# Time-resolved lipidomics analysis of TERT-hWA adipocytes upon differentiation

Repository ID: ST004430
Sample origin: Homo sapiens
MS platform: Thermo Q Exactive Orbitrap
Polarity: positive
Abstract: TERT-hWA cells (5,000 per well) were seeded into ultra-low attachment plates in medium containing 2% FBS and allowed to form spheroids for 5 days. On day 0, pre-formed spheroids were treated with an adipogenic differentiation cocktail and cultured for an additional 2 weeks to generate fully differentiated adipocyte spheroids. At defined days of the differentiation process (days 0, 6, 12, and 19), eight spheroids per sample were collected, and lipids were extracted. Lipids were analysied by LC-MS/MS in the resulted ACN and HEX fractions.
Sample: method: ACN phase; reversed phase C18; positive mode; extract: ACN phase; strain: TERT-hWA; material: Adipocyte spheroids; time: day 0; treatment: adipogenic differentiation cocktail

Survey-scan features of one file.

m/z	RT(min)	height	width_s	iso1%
520.3409	2.55	8.9e4	24	-
676.4637	2.55	7.3e4	11	-
356.3890	2.55	6.2e4	21	-
336.2905	2.55	5.0e4	35	-
410.3482	2.55	4.6e4	19	-
293.2477	2.55	3.4e4	67	-
350.3064	2.55	2.4e4	42	-
272.9448	2.55	2.3e4	34	-
251.1276	2.55	2.1e4	18	-
306.1915	2.55	2.0e4	13	-
314.2325	2.55	2.0e4	24	-
540.4117	2.59	1.2e5	11	-
376.3425	2.59	8.7e4	16	-
340.2486	2.59	7.1e4	24	-
397.2944	2.59	7.0e4	10	-
368.2799	2.59	6.9e4	21	-
325.2725	2.59	2.1e4	48	-
341.2666	2.64	5.4e4	13	-
366.3219	2.64	5.1e4	21	-
385.1786	2.64	4.9e4	18	-
285.2427	2.64	3.6e4	67	-
306.2642	2.64	3.1e4	26	-
290.1348	2.64	2.2e4	29	-
504.7840	2.64	2.1e4	18	-
496.3852	2.68	1.5e5	10	-
380.2799	2.68	9.1e4	13	-
311.2200	2.68	7.9e4	13	-
375.2511	2.68	6.1e4	13	-
352.2484	2.68	5.5e4	13	-
790.5894	2.68	3.8e4	51	-
504.3065	2.68	3.5e4	10	-
266.1390	2.68	2.2e4	35	-
304.8946	2.72	1.3e5	304	-
746.5632	2.72	5.5e4	48	36
330.3005	2.72	4.8e4	234	-
310.8510	2.72	3.8e4	165	-
703.5403	2.72	2.9e4	48	-
276.2618	2.72	2.7e4	16	-
307.1902	2.72	2.5e4	18	-
302.2693	2.72	2.0e4	29	-
420.3324	2.72	1.9e4	24	-
298.3471	2.77	5.9e4	77	-
378.8386	2.77	3.8e4	171	-
326.2544	2.77	2.3e4	29	-
450.3219	2.81	1.5e5	78	29
452.3585	2.81	1.4e5	13	-
576.3781	2.81	8.8e4	11	-
515.3846	2.81	6.2e4	11	-
516.3895	2.81	4.9e4	13	-
355.3686	2.81	2.2e4	13	-
452.3377	2.85	1.2e5	96	29
261.2428	2.85	1.2e5	11	-
278.2694	2.85	8.1e4	13	-
472.3642	2.85	3.9e4	16	-
329.3248	2.85	3.0e4	37	-
514.8144	2.85	2.8e4	91	-
550.8441	2.85	2.5e4	80	-
438.3438	2.90	7.6e4	8	-
418.3535	2.90	4.8e4	11	-
287.1546	2.90	3.0e4	83	-
536.8033	2.90	2.7e4	53	-
538.8002	2.90	2.3e4	29	-
323.1903	2.90	2.2e4	24	-
283.1906	2.90	2.1e4	21	-
343.2270	2.94	1.1e5	8	-
380.1990	2.94	1.0e5	13	-
385.1544	2.94	9.2e4	8	-
378.3006	2.94	5.1e4	13	-
436.3642	2.94	4.1e4	11	-
428.3378	2.94	3.5e4	16	-
619.4453	2.94	3.3e4	27	-
537.1674	2.94	1.9e4	24	-
394.3173	2.99	8.1e4	8	-
315.2321	2.99	3.6e4	11	-
384.3112	2.99	2.8e4	14	-
318.1663	2.99	2.7e4	123	-
446.8882	2.99	2.5e4	27	-
644.8327	2.99	2.4e4	24	-
486.7980	2.99	2.4e4	45	-
400.3427	3.03	9.1e4	16	-
702.5372	3.03	6.9e4	61	-
372.3476	3.03	4.4e4	24	-
376.2337	3.03	2.4e4	21	-
267.1207	3.03	2.2e4	16	-
680.4815	3.03	2.0e4	27	-
421.3407	3.08	8.6e4	11	-
392.3373	3.08	6.7e4	29	-
424.8974	3.08	6.3e4	296	-
659.5140	3.08	4.5e4	88	-
385.8734	3.08	2.0e4	32	-
428.3742	3.12	1.2e5	11	-
372.8822	3.12	8.6e4	293	-
400.1680	3.12	3.8e4	11	-
364.2337	3.12	2.9e4	115	-
340.2848	3.12	2.6e4	43	-
420.8117	3.12	2.3e4	24	-
502.3172	3.17	1.5e5	11	-
501.2643	3.17	7.1e4	13	-
615.4877	3.17	6.3e4	106	-
401.2326	3.17	5.9e4	19	-
